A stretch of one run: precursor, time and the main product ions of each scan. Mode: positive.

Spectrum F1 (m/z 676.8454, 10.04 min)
674.124(117)
615.472(100)
559.513(100)
498.908(127)
472.920(136)
450.870(129)
447.912(136)
430.921(110)
425.863(151)
423.865(110)
404.919(122)
366.906(127)
338.938(117)
337.836(103)
336.929(194)
335.215(134)
318.212(105)
271.161(141)
270.978(108)
268.964(98)
268.937(225)
266.970(105)
265.962(100)
264.912(122)
263.134(108)
255.977(122)
226.954(203)
221.966(98)
207.171(122)
204.985(103)
201.950(115)
200.953(1000)
176.878(148)
173.079(122)
158.965(225)
112.896(124)

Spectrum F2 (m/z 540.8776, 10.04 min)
540.883(147)
539.315(132)
538.613(139)
537.352(94)
505.347(124)
475.305(137)
396.347(129)
393.313(116)
364.322(106)
362.933(127)
347.280(91)
328.883(111)
311.931(91)
310.930(94)
294.956(132)
283.111(116)
279.200(142)
277.139(157)
275.125(111)
267.093(124)
266.967(129)
252.879(137)
227.957(124)
226.953(180)
226.883(114)
223.092(154)
202.999(111)
202.957(147)
201.959(109)
200.954(1000)
199.959(129)
197.971(144)
158.962(243)
151.077(129)
135.001(246)
123.038(147)

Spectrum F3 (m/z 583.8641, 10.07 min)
549.339(127)
521.250(124)
464.798(141)
460.834(153)
442.140(121)
392.789(121)
376.903(144)
362.952(161)
336.922(144)
316.160(193)
312.937(135)
311.292(135)
310.909(115)
286.193(141)
279.922(153)
263.121(164)
247.086(135)
244.914(135)
243.943(190)
242.946(141)
242.921(104)
242.246(164)
240.928(173)
227.945(133)
226.952(1000)
200.959(135)
176.986(161)
175.032(147)
174.938(147)
162.937(130)
158.964(395)
150.102(182)
135.004(147)
107.966(135)
107.114(104)
90.973(118)

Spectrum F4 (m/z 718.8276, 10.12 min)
716.619(144)
716.550(136)
644.751(144)
633.466(141)
603.935(133)
598.867(170)
584.799(123)
524.851(217)
474.377(125)
466.856(130)
446.911(125)
443.929(149)
443.790(123)
434.884(130)
430.913(120)
385.190(191)
380.843(128)
378.925(227)
375.946(191)
360.888(154)
311.934(144)
311.839(141)
310.926(259)
310.888(159)
294.935(125)
279.166(144)
264.886(177)
242.926(117)
227.947(128)
226.956(1000)
202.961(120)
200.954(144)
174.955(177)
159.972(128)
158.972(128)
136.002(146)

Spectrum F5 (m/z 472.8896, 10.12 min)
471.330(285)
471.266(102)
470.665(105)
470.432(59)
470.333(185)
448.149(56)
430.277(124)
418.157(66)
407.293(115)
396.156(71)
389.317(127)
388.662(76)
387.255(66)
341.018(102)
337.938(78)
337.880(54)
336.933(105)
333.206(117)
320.876(107)
313.310(146)
306.221(88)
270.964(122)
267.132(102)
266.960(134)
266.901(151)
265.965(100)
253.870(105)
226.955(219)
220.979(88)
207.136(110)
201.958(78)
200.955(1000)
198.980(107)
158.969(124)
135.005(134)
129.989(107)

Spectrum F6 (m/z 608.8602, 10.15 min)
606.813(134)
606.427(98)
584.899(88)
582.913(117)
580.902(119)
546.846(131)
518.278(103)
514.908(91)
472.898(107)
469.344(146)
465.287(93)
447.920(100)
437.207(107)
430.925(131)
423.197(88)
420.899(95)
404.915(890)
404.306(162)
393.297(126)
365.195(93)
362.935(198)
338.977(172)
337.940(115)
336.928(1000)
316.860(93)
310.929(122)
294.943(212)
293.173(124)
288.923(95)
270.987(105)
268.946(320)
265.961(103)
226.952(119)
200.957(986)
195.094(105)
107.967(134)

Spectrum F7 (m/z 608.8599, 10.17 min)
607.321(103)
606.902(130)
606.427(119)
605.415(66)
576.381(83)
571.337(82)
547.157(67)
519.373(77)
515.878(67)
474.891(77)
471.360(91)
471.320(85)
469.378(75)
459.372(75)
446.892(80)
430.928(83)
407.187(79)
385.106(90)
376.890(74)
365.187(75)
336.930(152)
270.983(144)
265.964(69)
243.949(95)
237.135(69)
227.955(64)
226.954(149)
218.921(69)
203.173(74)
201.960(136)
200.954(1000)
158.964(132)
135.005(72)
131.009(87)
121.103(82)
121.068(82)

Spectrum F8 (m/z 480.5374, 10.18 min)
478.820(190)
478.280(381)
478.123(267)
462.235(248)
441.289(295)
423.348(429)
423.257(286)
413.257(448)
409.769(505)
403.237(381)
357.206(524)
344.133(343)
343.118(343)
335.187(533)
321.749(352)
307.035(286)
293.186(448)
277.134(324)
262.867(381)
257.318(381)
230.925(410)
225.119(419)
195.071(524)
165.053(438)
158.966(1000)
155.106(381)
140.962(429)
114.024(248)

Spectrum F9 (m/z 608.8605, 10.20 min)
607.328(108)
605.426(135)
543.353(101)
520.851(108)
482.343(99)
472.909(85)
470.364(101)
450.909(119)
447.976(119)
411.381(83)
389.852(94)
379.912(94)
365.155(96)
341.865(92)
341.049(149)
336.925(216)
326.308(80)
323.173(119)
310.927(99)
298.910(112)
293.168(117)
270.975(115)
268.956(87)
267.963(94)
266.964(211)
243.936(103)
239.959(92)
227.955(101)
226.957(197)
205.194(147)
201.956(204)
200.953(1000)
182.198(99)
158.966(138)
129.988(126)
125.051(76)

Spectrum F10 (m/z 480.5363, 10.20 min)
478.539(526)
478.339(526)
478.243(407)
476.482(577)
422.212(848)
413.717(814)
412.184(780)
391.209(441)
378.350(763)
279.117(831)
275.092(1000)
261.162(610)
242.290(610)
158.963(983)
123.038(899)

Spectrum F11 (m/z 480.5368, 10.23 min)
478.383(818)
474.439(618)
474.305(964)
449.195(891)
447.257(473)
423.240(636)
417.357(855)
415.294(636)
412.144(836)
358.255(909)
343.214(745)
289.138(655)
280.125(818)
274.878(782)
271.313(545)
263.147(1000)
256.950(745)
230.927(727)
228.237(800)
226.958(782)
209.084(945)
208.891(800)
206.894(691)
179.143(764)
158.959(855)
140.959(927)
123.038(982)

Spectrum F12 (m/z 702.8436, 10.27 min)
700.617(45)
700.548(43)
700.448(46)
644.511(43)
601.529(41)
569.579(43)
569.170(38)
566.879(53)
566.818(40)
531.467(53)
524.822(48)
514.442(41)
509.170(39)
489.884(38)
462.882(48)
434.890(59)
431.917(51)
430.907(123)
408.245(51)
362.927(215)
362.341(40)
359.921(47)
336.924(39)
298.019(62)
296.883(57)
295.934(57)
294.940(249)
294.877(47)
287.123(42)
232.896(47)
230.920(51)
228.955(66)
228.020(47)
227.957(78)
226.951(1000)
158.964(136)

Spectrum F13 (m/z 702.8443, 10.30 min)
700.565(83)
680.842(61)
670.697(74)
670.501(71)
641.554(61)
621.425(61)
520.863(78)
495.198(66)
492.554(80)
466.207(85)
462.360(64)
437.873(78)
434.900(68)
430.909(212)
369.189(78)
367.031(68)
363.946(77)
362.929(619)
353.864(71)
343.212(69)
321.982(64)
321.254(71)
305.674(77)
297.001(83)
296.941(107)
294.942(269)
290.207(86)
253.113(75)
228.954(77)
227.953(138)
226.952(1000)
202.987(72)
200.951(146)
197.968(82)
158.962(271)
90.975(75)

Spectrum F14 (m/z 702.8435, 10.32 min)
701.201(42)
594.287(53)
589.388(45)
566.912(52)
531.453(40)
500.370(46)
498.880(38)
481.271(40)
437.185(51)
432.881(38)
431.813(42)
430.911(81)
422.935(42)
368.882(48)
364.895(45)
362.927(256)
336.918(55)
316.251(51)
303.153(43)
298.916(46)
294.940(151)
292.922(42)
277.172(52)
247.170(46)
243.949(47)
239.952(37)
233.118(37)
227.955(45)
226.951(1000)
217.115(37)
200.953(51)
176.978(54)
160.964(46)
158.965(127)
135.053(42)
135.003(50)

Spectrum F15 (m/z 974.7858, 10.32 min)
894.914(122)
838.828(138)
770.865(130)
747.832(152)
722.798(165)
702.875(206)
667.833(125)
638.869(130)
634.872(401)
624.882(125)
613.803(141)
567.903(135)
566.891(537)
553.380(122)
552.837(135)
537.909(119)
530.848(130)
507.030(117)
499.914(209)
498.901(436)
494.568(119)
471.053(182)
450.324(144)
447.903(149)
430.908(1000)
420.903(173)
381.301(144)
362.927(320)
296.941(154)
294.940(211)
228.952(195)
226.949(553)
218.922(119)
193.115(138)
158.965(182)
145.959(144)

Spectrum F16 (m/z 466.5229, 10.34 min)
466.529(1000)
464.522(73)
464.290(74)
463.986(69)
447.342(80)
433.182(48)
357.146(105)
352.180(69)
351.176(61)
336.954(61)
329.185(76)
326.198(92)
270.319(69)
265.984(38)
257.133(122)
244.875(95)
242.280(113)
226.949(94)
189.019(94)
180.081(113)
177.081(88)
177.046(105)
158.964(208)
139.071(74)
129.984(156)

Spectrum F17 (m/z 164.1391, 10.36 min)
150.119(37)
149.118(112)
149.084(34)
148.112(129)
146.074(34)
136.165(21)
136.107(117)
135.104(1000)
134.096(391)
133.087(36)
132.079(23)
122.079(30)
121.085(48)
120.079(146)
108.082(50)
107.085(86)
107.069(33)
106.062(35)
93.071(42)
93.058(33)

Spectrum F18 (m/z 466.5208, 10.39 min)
464.075(1000)
447.210(512)
403.131(549)
376.162(427)
362.236(451)
357.174(329)
277.156(585)
273.145(305)
241.110(720)
226.955(390)
215.085(549)
214.100(512)
199.127(451)
198.958(476)
192.110(476)
175.027(512)
159.202(219)
158.961(549)
135.005(598)
132.989(598)
129.988(585)

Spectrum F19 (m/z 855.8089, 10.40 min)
754.762(128)
699.765(139)
652.866(147)
643.104(128)
590.830(139)
587.502(139)
582.881(186)
579.378(136)
573.324(122)
540.864(119)
536.845(139)
534.887(172)
515.892(256)
489.894(167)
474.013(122)
472.903(147)
450.976(147)
447.901(131)
446.888(258)
442.868(122)
430.912(297)
405.300(142)
378.910(211)
377.948(125)
362.928(342)
341.169(128)
336.930(178)
310.927(119)
307.061(131)
294.939(131)
265.963(136)
263.121(142)
250.162(131)
242.156(119)
226.950(1000)
158.965(258)

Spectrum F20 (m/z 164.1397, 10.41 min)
150.121(37)
149.119(422)
149.084(45)
148.110(76)
146.100(39)
137.112(42)
137.061(35)
136.109(171)
135.105(1000)
134.097(723)
133.090(48)
122.096(55)
121.087(73)
120.081(212)
119.075(46)
117.072(57)
117.055(51)
115.053(34)
108.076(26)
107.073(102)
106.070(54)
91.055(44)

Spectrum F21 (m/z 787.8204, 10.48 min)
778.802(159)
763.878(159)
727.647(180)
694.780(166)
659.459(156)
601.839(149)
536.865(173)
527.879(156)
518.578(149)
498.890(146)
472.902(203)
447.960(146)
447.918(251)
434.890(173)
430.927(400)
427.085(183)
404.904(251)
380.965(159)
379.920(227)
376.897(169)
364.939(149)
362.930(414)
352.893(163)
317.259(153)
312.966(142)
311.927(163)
294.937(230)
270.975(156)
252.127(156)
243.934(298)
242.981(190)
242.941(169)
226.950(1000)
184.075(207)
158.963(180)
120.985(173)

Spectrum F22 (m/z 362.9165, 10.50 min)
361.350(145)
361.230(145)
307.103(214)
268.304(218)
249.171(145)
241.063(221)
232.061(218)
230.066(138)
226.952(185)
159.971(116)
158.963(1000)
150.124(120)
145.105(214)
132.984(141)
123.078(297)
120.996(185)
90.977(243)

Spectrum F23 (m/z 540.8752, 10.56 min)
539.368(91)
539.334(108)
539.089(48)
513.266(71)
504.239(59)
497.296(86)
427.269(42)
406.900(91)
392.253(128)
369.139(59)
368.245(75)
367.199(49)
351.178(69)
326.178(99)
305.104(69)
284.251(88)
282.288(68)
270.981(90)
265.974(117)
253.893(40)
227.951(84)
226.988(99)
226.953(166)
222.150(86)
216.925(51)
200.954(1000)
197.977(115)
158.963(245)
150.097(101)
135.012(106)
132.986(115)
129.988(106)
90.973(95)

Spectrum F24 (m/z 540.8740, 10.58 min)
539.331(147)
538.274(69)
505.341(47)
501.331(92)
471.354(85)
417.715(182)
411.237(109)
407.259(107)
387.261(145)
368.079(83)
353.223(47)
334.998(69)
293.169(73)
281.224(118)
261.140(123)
252.982(123)
235.129(81)
230.928(52)
226.953(100)
222.903(107)
221.114(159)
201.957(121)
201.189(43)
200.952(1000)
197.975(83)
192.920(69)
190.924(128)
184.892(104)
181.048(116)
158.968(284)
135.005(116)
129.992(114)

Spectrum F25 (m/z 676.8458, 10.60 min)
674.449(114)
673.478(98)
654.845(100)
637.483(100)
612.872(116)
606.411(168)
605.445(100)
589.519(103)
588.963(114)
586.194(103)
585.867(105)
570.896(105)
544.884(103)
517.539(109)
489.413(144)
474.957(138)
473.900(118)
472.899(314)
446.913(98)
435.323(103)
430.907(186)
405.911(100)
404.917(467)
401.939(109)
401.011(107)
362.934(181)
337.926(96)
337.082(151)
336.930(1000)
320.857(94)
270.981(109)
265.968(135)
242.928(140)
226.955(426)
200.952(373)
158.965(157)

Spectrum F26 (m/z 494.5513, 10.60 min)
492.553(464)
492.503(500)
492.288(512)
491.330(512)
475.382(622)
435.302(488)
427.795(720)
426.800(610)
382.304(549)
381.285(1000)
358.148(524)
357.137(549)
337.824(536)
332.856(500)
323.222(500)
298.905(427)
298.874(500)
293.139(536)
290.162(671)
280.857(403)
268.303(415)
263.126(403)
247.001(378)
242.288(536)
230.931(610)
226.949(720)
225.074(561)
224.970(549)
212.120(415)
200.956(415)
179.144(439)
163.076(646)
158.992(451)
158.964(756)
135.003(561)
107.967(549)

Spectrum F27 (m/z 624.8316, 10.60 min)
581.160(138)
519.288(130)
511.076(193)
489.175(146)
485.353(138)
473.323(130)
424.873(116)
408.148(127)
404.906(127)
397.015(113)
352.885(133)
336.936(110)
311.305(141)
304.950(122)
302.938(163)
294.941(124)
286.913(119)
284.928(166)
267.089(138)
265.958(127)
265.115(144)
263.129(124)
254.145(141)
243.941(160)
226.953(1000)
218.921(127)
217.942(133)
216.924(544)
200.954(141)
193.081(116)
175.954(157)
165.945(133)
158.968(177)
150.128(146)
135.012(108)
112.040(182)

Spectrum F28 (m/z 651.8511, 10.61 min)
649.564(122)
649.454(184)
611.877(147)
592.790(127)
581.338(112)
549.395(114)
515.766(152)
514.383(117)
504.868(134)
469.913(149)
464.909(132)
451.275(122)
408.277(102)
405.928(144)
404.918(107)
404.842(162)
381.203(129)
380.923(132)
362.938(117)
327.926(109)
311.923(261)
311.010(102)
295.943(107)
295.150(112)
271.980(104)
262.871(117)
257.066(107)
244.947(137)
243.946(336)
242.945(109)
227.971(162)
226.953(1000)
197.976(152)
159.964(132)
158.962(167)
148.031(97)

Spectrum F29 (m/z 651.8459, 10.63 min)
649.447(181)
626.812(145)
516.848(171)
464.997(135)
459.166(171)
447.160(139)
434.910(129)
421.914(129)
420.893(168)
404.926(184)
389.256(129)
388.894(132)
382.944(148)
381.967(229)
379.928(161)
378.921(287)
378.819(132)
377.020(139)
362.926(152)
343.162(132)
336.229(155)
320.863(181)
294.934(161)
244.974(148)
243.941(455)
242.931(139)
228.950(132)
226.954(1000)
214.013(126)
202.962(181)
200.950(129)
176.989(161)
175.957(177)
164.925(142)
158.963(177)
136.110(129)

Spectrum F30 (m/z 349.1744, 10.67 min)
347.161(614)
293.171(842)
287.164(561)
123.082(1000)

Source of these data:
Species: Acropora yongei
Instrument: maXis
Run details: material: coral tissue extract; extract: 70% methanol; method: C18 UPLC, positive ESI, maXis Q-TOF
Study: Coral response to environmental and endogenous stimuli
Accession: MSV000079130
